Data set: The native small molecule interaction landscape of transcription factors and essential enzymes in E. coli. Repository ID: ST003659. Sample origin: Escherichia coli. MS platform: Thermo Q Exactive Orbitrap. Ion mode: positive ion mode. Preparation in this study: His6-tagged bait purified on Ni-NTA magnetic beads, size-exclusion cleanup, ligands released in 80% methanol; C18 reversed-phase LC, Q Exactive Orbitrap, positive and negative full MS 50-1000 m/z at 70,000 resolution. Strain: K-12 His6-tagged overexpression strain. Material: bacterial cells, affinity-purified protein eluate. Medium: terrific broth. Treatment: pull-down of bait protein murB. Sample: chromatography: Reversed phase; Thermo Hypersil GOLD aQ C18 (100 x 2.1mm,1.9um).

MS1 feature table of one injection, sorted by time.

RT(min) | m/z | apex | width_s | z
0.09 | 332.146 | 3.8e4 | 14 | -
0.13 | 203.241 | 8.9e4 | 5 | -
0.13 | 127.131 | 3.0e4 | 9 | -
0.18 | 118.225 | 2.0e4 | 8 | -
0.22 | 246.077 | 4.8e4 | 10 | -
0.22 | 327.160 | 4.7e4 | 10 | -
0.22 | 367.848 | 3.7e4 | 10 | -
0.22 | 243.032 | 2.6e4 | 9 | -
0.26 | 286.865 | 4.2e4 | 9 | -
0.26 | 300.012 | 3.8e4 | 17 | -
0.28 | 305.099 | 5.9e4 | 41 | -
0.35 | 208.896 | 1.9e4 | 13 | -
0.39 | 238.245 | 4.9e4 | 22 | -
0.39 | 162.906 | 2.6e4 | 14 | -
0.41 | 255.069 | 4.0e4 | 15 | -
0.43 | 248.128 | 3.1e4 | 24 | -
0.46 | 146.010 | 3.8e4 | 9 | -
0.48 | 149.024 | 3.3e4 | 9 | -
0.48 | 190.050 | 3.1e4 | 8 | -
0.48 | 378.101 | 3.0e4 | 8 | -
0.52 | 364.149 | 2.9e4 | 14 | -
0.54 | 203.243 | 7.2e4 | 14 | -
0.54 | 332.146 | 4.9e4 | 9 | -
0.54 | 240.221 | 3.1e4 | 17 | -
0.58 | 105.131 | 4.1e4 | 22 | -
0.58 | 403.980 | 3.3e4 | 21 | -
0.61 | 162.148 | 3.6e4 | 33 | -
0.61 | 165.131 | 3.4e4 | 15 | -
0.63 | 262.036 | 3.9e4 | 10 | -
0.63 | 366.187 | 3.2e4 | 6 | -
0.65 | 367.148 | 4.3e4 | 12 | -
0.69 | 116.107 | 5.6e4 | 18 | -
0.73 | 202.068 | 2.8e4 | 8 | -
0.73 | 208.938 | 2.6e4 | 9 | -
0.78 | 443.973 | 3.7e4 | 13 | -
0.78 | 704.800 | 3.2e4 | 24 | -
0.80 | 273.035 | 7.4e4 | 12 | -
0.80 | 337.162 | 4.5e4 | 17 | -
0.80 | 194.048 | 4.1e4 | 12 | -
0.80 | 196.070 | 2.8e4 | 10 | -
0.82 | 339.007 | 6.4e4 | 9 | -
0.84 | 297.212 | 7.2e4 | 10 | -
1.20 | 371.046 | 9.5e4 | 13 | -
1.24 | 1406.947 | 7.2e4 | 14 | -
1.24 | 117.986 | 6.1e4 | 26 | -
1.29 | 396.816 | 9.0e4 | 20 | -
1.29 | 811.960 | 7.2e4 | 12 | -
1.29 | 436.809 | 6.3e4 | 17 | -
1.29 | 921.869 | 4.8e4 | 10 | -
1.31 | 449.983 | 6.0e4 | 10 | -
1.31 | 184.188 | 5.7e4 | 6 | -
1.33 | 398.037 | 7.5e4 | 6 | -
1.41 | 164.920 | 6.8e4 | 19 | -
1.41 | 204.912 | 5.6e4 | 10 | -
1.41 | 118.225 | 4.7e4 | 29 | -
1.43 | 204.251 | 7.4e4 | 23 | -
1.43 | 319.894 | 4.6e4 | 9 | -
1.45 | 531.148 | 7.3e4 | 16 | -
1.45 | 553.129 | 4.8e4 | 15 | -
1.45 | 493.407 | 3.9e4 | 10 | -
1.48 | 317.219 | 9.1e4 | 25 | -
1.48 | 200.104 | 7.5e4 | 29 | -
1.48 | 118.020 | 4.9e4 | 12 | -
1.50 | 1391.374 | 7.2e4 | 15 | -
1.50 | 575.111 | 7.1e4 | 18 | -
1.52 | 302.004 | 5.8e4 | 17 | -
1.52 | 162.148 | 5.3e4 | 12 | -
1.56 | 258.216 | 6.6e4 | 10 | -
1.62 | 112.073 | 4.8e4 | 19 | -
1.64 | 341.996 | 5.2e4 | 13 | -
1.64 | 202.216 | 4.3e4 | 16 | -
1.71 | 782.773 | 5.7e4 | 10 | -
1.71 | 159.149 | 5.4e4 | 8 | -
1.71 | 143.154 | 3.4e4 | 20 | -
1.71 | 165.136 | 3.1e4 | 9 | -
1.73 | 742.754 | 4.5e4 | 15 | -
1.75 | 117.986 | 3.7e4 | 18 | -
1.77 | 235.335 | 7.7e4 | 11 | -
1.77 | 826.737 | 4.7e4 | 11 | -
1.79 | 906.772 | 5.3e4 | 24 | -
1.79 | 152.070 | 3.6e4 | 9 | -
1.81 | 235.144 | 7.1e4 | 11 | -
1.81 | 326.858 | 5.9e4 | 59 | -
1.81 | 438.858 | 4.2e4 | 11 | -
1.83 | 1136.737 | 3.0e4 | 8 | -
1.85 | 877.815 | 3.6e4 | 11 | -
1.85 | 293.243 | 2.9e4 | 8 | -
1.87 | 1391.373 | 5.0e4 | 13 | -
1.87 | 447.849 | 4.3e4 | 17 | -
1.90 | 261.883 | 6.8e4 | 47 | -
1.92 | 224.257 | 3.6e4 | 44 | -
1.92 | 968.773 | 3.4e4 | 8 | -
1.94 | 221.892 | 6.2e4 | 15 | -
1.94 | 709.185 | 6.1e4 | 187 | -
1.94 | 260.885 | 4.8e4 | 51 | -
1.94 | 121.130 | 2.7e4 | 13 | -
1.96 | 165.136 | 3.6e4 | 10 | -
1.96 | 544.821 | 3.3e4 | 10 | -
1.98 | 327.855 | 4.6e4 | 12 | -
2.02 | 392.829 | 3.4e4 | 14 | -
2.04 | 156.918 | 4.4e4 | 20 | -
2.07 | 356.855 | 8.9e4 | 23 | -
2.07 | 201.069 | 4.3e4 | 9 | -
2.09 | 220.894 | 7.0e4 | 34 | -
2.09 | 202.083 | 4.9e4 | 17 | -
2.11 | 146.925 | 7.3e4 | 28 | -
2.11 | 462.818 | 4.7e4 | 22 | -
2.11 | 418.855 | 3.5e4 | 17 | -
2.13 | 334.873 | 4.8e4 | 19 | -
2.13 | 224.912 | 3.6e4 | 18 | -
2.15 | 202.885 | 3.0e4 | 19 | -
2.17 | 154.922 | 7.1e4 | 37 | -
2.17 | 222.889 | 3.2e4 | 17 | -
2.19 | 196.070 | 6.9e4 | 31 | -
2.19 | 117.959 | 4.9e4 | 44 | -
2.19 | 247.071 | 3.3e4 | 12 | -
2.24 | 293.243 | 4.2e4 | 10 | -
2.24 | 367.148 | 3.8e4 | 17 | -
2.26 | 302.034 | 8.1e4 | 79 | -
2.26 | 303.103 | 4.2e4 | 17 | -
2.28 | 156.954 | 4.4e4 | 9 | -
2.28 | 669.924 | 3.5e4 | 8 | -
2.30 | 160.901 | 5.5e4 | 36 | -
2.30 | 201.069 | 4.4e4 | 8 | -
2.30 | 658.773 | 3.6e4 | 13 | -
2.30 | 502.811 | 3.1e4 | 17 | -
2.32 | 235.335 | 7.4e4 | 38 | -
2.32 | 242.028 | 7.4e4 | 72 | -
2.32 | 241.230 | 5.2e4 | 40 | -
2.32 | 1391.371 | 4.0e4 | 19 | -
2.32 | 224.881 | 4.0e4 | 35 | -
2.34 | 200.980 | 7.6e4 | 65 | -
2.34 | 298.017 | 6.5e4 | 74 | -
2.34 | 222.962 | 4.7e4 | 9 | -
2.37 | 238.080 | 5.7e4 | 37 | -
2.37 | 363.183 | 4.2e4 | 9 | -
2.37 | 118.020 | 3.2e4 | 19 | -
2.39 | 118.150 | 3.8e4 | 12 | -
2.41 | 204.251 | 6.2e4 | 37 | -
2.41 | 322.037 | 4.3e4 | 10 | -
2.41 | 476.007 | 4.0e4 | 10 | -
2.41 | 279.263 | 3.4e4 | 22 | -
2.45 | 541.978 | 4.9e4 | 23 | -
2.45 | 603.953 | 4.6e4 | 37 | -
2.47 | 164.143 | 3.6e4 | 15 | -
2.49 | 139.987 | 6.4e4 | 76 | -
2.49 | 300.012 | 3.5e4 | 9 | -
2.49 | 195.066 | 3.5e4 | 37 | -
2.52 | 146.153 | 4.2e4 | 29 | -
2.52 | 134.117 | 4.0e4 | 13 | -
2.52 | 204.246 | 3.4e4 | 12 | -
2.54 | 219.085 | 4.1e4 | 17 | -
2.56 | 314.902 | 4.5e4 | 15 | -
2.56 | 367.148 | 3.6e4 | 10 | -
2.56 | 200.104 | 3.4e4 | 10 | -
2.58 | 202.083 | 6.5e4 | 23 | -
2.58 | 176.057 | 4.9e4 | 45 | -
2.60 | 201.069 | 4.0e4 | 19 | -
2.62 | 279.084 | 8.3e4 | 77 | -
2.62 | 261.073 | 8.2e4 | 41 | -
2.62 | 137.115 | 4.8e4 | 5 | -
2.64 | 443.973 | 4.6e4 | 13 | -
2.64 | 222.962 | 3.0e4 | 13 | -
2.66 | 218.045 | 4.7e4 | 46 | -
2.69 | 158.986 | 6.3e4 | 111 | -
2.69 | 116.107 | 3.9e4 | 47 | -
2.69 | 232.044 | 3.8e4 | 13 | -
2.71 | 235.140 | 7.2e4 | 26 | -
2.71 | 152.070 | 4.0e4 | 19 | -
2.71 | 457.996 | 3.1e4 | 13 | -
2.73 | 338.009 | 7.4e4 | 33 | -
2.73 | 120.123 | 5.7e4 | 21 | -
2.73 | 198.039 | 4.2e4 | 50 | -
2.73 | 118.259 | 3.8e4 | 81 | -
2.75 | 180.101 | 4.4e4 | 51 | -
2.77 | 258.023 | 4.8e4 | 9 | -
2.79 | 303.103 | 6.6e4 | 32 | -
2.79 | 224.257 | 4.0e4 | 28 | -
2.81 | 531.148 | 5.2e4 | 18 | -
2.81 | 200.104 | 4.1e4 | 31 | -
2.86 | 364.189 | 8.8e4 | 32 | -
2.86 | 159.149 | 5.2e4 | 47 | -
2.88 | 322.171 | 5.9e4 | 68 | -
2.88 | 319.188 | 5.2e4 | 22 | -
2.88 | 263.069 | 4.0e4 | 9 | -
2.90 | 196.070 | 5.8e4 | 24 | -
2.90 | 105.131 | 4.9e4 | 14 | -
2.92 | 295.168 | 5.1e4 | 14 | -
2.92 | 329.246 | 4.8e4 | 37 | -
2.92 | 217.084 | 4.8e4 | 54 | -
2.92 | 117.959 | 4.6e4 | 29 | -
2.92 | 377.177 | 3.2e4 | 9 | -
2.96 | 575.111 | 5.7e4 | 37 | -
2.96 | 344.019 | 5.4e4 | 23 | -
2.99 | 232.044 | 5.0e4 | 12 | -
3.01 | 186.221 | 8.3e4 | 35 | -
3.01 | 235.336 | 7.6e4 | 15 | -
3.01 | 219.085 | 4.2e4 | 17 | -
3.03 | 456.121 | 3.6e4 | 13 | -
3.05 | 152.070 | 4.5e4 | 13 | -
